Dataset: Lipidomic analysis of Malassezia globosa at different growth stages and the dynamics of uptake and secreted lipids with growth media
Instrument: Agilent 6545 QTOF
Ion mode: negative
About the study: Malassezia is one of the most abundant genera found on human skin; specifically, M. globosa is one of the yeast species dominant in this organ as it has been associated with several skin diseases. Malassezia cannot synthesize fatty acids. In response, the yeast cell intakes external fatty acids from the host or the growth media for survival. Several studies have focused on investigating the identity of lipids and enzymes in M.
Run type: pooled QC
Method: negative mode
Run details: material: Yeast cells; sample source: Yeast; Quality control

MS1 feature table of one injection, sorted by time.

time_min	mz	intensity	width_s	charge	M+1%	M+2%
0.17	195.811	1.0e3	7	-	-	-
0.19	157.871	1.3e3	2	-	-	-
0.28	176.020	1.4e3	6	-	-	-
0.34	107.025	1.6e3	10	-	-	-
0.35	220.027	1.4e3	4	-	-	-
0.37	160.008	1.4e3	2	-	-	-
0.42	179.016	1.1e3	4	-	-	-
0.46	203.016	1.6e3	13	-	-	-
0.46	106.041	1.2e3	4	-	-	-
0.52	221.025	1.2e3	5	-	-	-
0.53	168.836	2.0e3	8	-	-	-
0.55	135.005	1.2e3	2	-	-	-
0.56	205.014	2.9e3	3	-	-	-
0.58	180.923	1.1e3	2	-	-	-
0.58	104.997	1.1e3	5	-	-	-
0.61	221.024	1.2e3	5	-	-	-
0.62	175.022	1.2e3	2	-	-	-
0.65	107.025	1.7e3	6	-	-	-
0.66	218.931	1.3e3	5	-	-	-
0.66	1233.670	1.3e3	4	1	62	-
0.66	1101.592	1.1e3	4	-	-	-
0.68	1441.802	2.5e3	4	1	76	48
0.68	157.871	1.7e3	5	-	-	-
0.68	180.973	1.5e3	3	-	-	-
0.68	1145.619	1.4e3	3	1	54	37
0.68	316.948	1.1e3	4	-	-	-
0.68	1381.742	1.1e3	3	1	59	-
0.68	1057.566	1.0e3	3	1	57	-
0.68	1001.541	2.3e3	3	-	-	-
0.68	1485.829	1.9e3	3	1	78	50
0.68	1205.640	1.5e3	3	1	49	-
0.68	957.513	1.4e3	3	-	-	-
0.68	1529.855	1.3e3	3	1	101	57
0.68	1293.692	1.1e3	4	-	-	-
0.68	293.178	1.1e3	6	-	-	-
0.68	1249.667	1.0e3	4	1	69	-
0.69	155.874	2.4e3	5	-	-	-
0.69	719.372	2.4e3	3	1	39	-
0.69	754.863	1.8e3	4	-	-	-
0.69	755.863	1.5e3	3	-	-	-
0.69	742.879	1.4e3	3	1	55	46
0.69	654.882	1.3e3	3	-	-	-
0.69	119.025	1.3e3	3	-	-	-
0.69	895.478	1.3e3	4	1	46	-
0.69	728.865	1.3e3	4	1	66	54
0.69	608.930	1.2e3	3	1	53	-
0.69	1161.614	1.2e3	3	1	53	-
0.69	622.855	1.1e3	3	-	-	-
0.69	1337.717	1.1e3	4	1	68	-
0.69	860.871	1.1e3	3	1	77	-
0.69	763.399	2.5e3	3	1	42	23
0.69	668.898	2.5e3	4	1	51	43
0.69	768.879	2.2e3	2	1	50	53
0.69	807.425	2.2e3	3	1	51	-
0.69	325.185	2.1e3	6	-	-	-
0.69	113.025	1.6e3	4	-	-	-
0.69	631.320	1.5e3	4	-	-	-
0.69	622.946	1.4e3	3	1	55	44
0.69	1189.644	1.3e3	4	1	55	-
0.69	648.855	1.3e3	4	1	58	54
0.69	211.054	1.2e3	3	-	-	-
0.69	636.870	1.0e3	3	1	53	-
0.70	288.988	3.0e3	3	1	28	-
0.70	274.972	2.5e3	3	-	-	-
0.70	682.914	2.2e3	3	1	61	44
0.70	634.929	2.0e3	3	1	55	42
0.70	157.012	1.9e3	3	-	-	-
0.70	675.346	1.8e3	3	-	-	-
0.70	662.870	1.7e3	2	1	60	36
0.70	339.201	1.6e3	5	-	-	-
0.70	334.939	1.5e3	4	-	-	-
0.70	1002.543	1.4e3	3	-	-	-
0.70	181.072	1.4e3	3	-	-	-
0.70	756.863	1.2e3	3	-	-	-
0.70	680.881	1.2e3	4	1	65	-
0.70	339.329	1.1e3	2	-	-	-
0.70	834.872	1.0e3	3	1	53	-
0.70	648.946	2.2e3	3	1	46	22
0.70	620.915	1.4e3	3	1	54	43
0.70	851.450	1.4e3	3	-	-	-
0.70	109.041	1.3e3	9	-	-	-
0.70	335.939	1.1e3	2	-	-	-
0.70	421.047	1.1e3	2	-	-	-
0.71	182.979	1.9e3	4	-	-	-
0.71	311.169	1.9e3	5	-	-	-
0.71	131.036	1.7e3	3	-	-	-
0.71	199.022	1.6e3	2	-	-	-
0.71	116.026	1.4e3	6	-	-	-
0.71	279.090	1.2e3	2	-	-	-
0.71	303.089	2.1e3	2	-	-	-
0.71	487.307	1.1e3	5	1	36	70
0.71	200.990	1.1e3	4	-	-	-
0.71	174.002	1.1e3	3	-	-	-
0.71	481.013	1.0e3	2	-	-	-
0.72	218.072	2.6e3	1	-	-	-
0.72	345.098	2.1e3	1	-	-	-
0.72	433.132	1.9e3	2	-	-	-
0.72	216.056	1.4e3	2	-	-	-
0.72	147.045	1.4e3	3	-	-	-
0.72	186.083	1.4e3	2	-	-	-
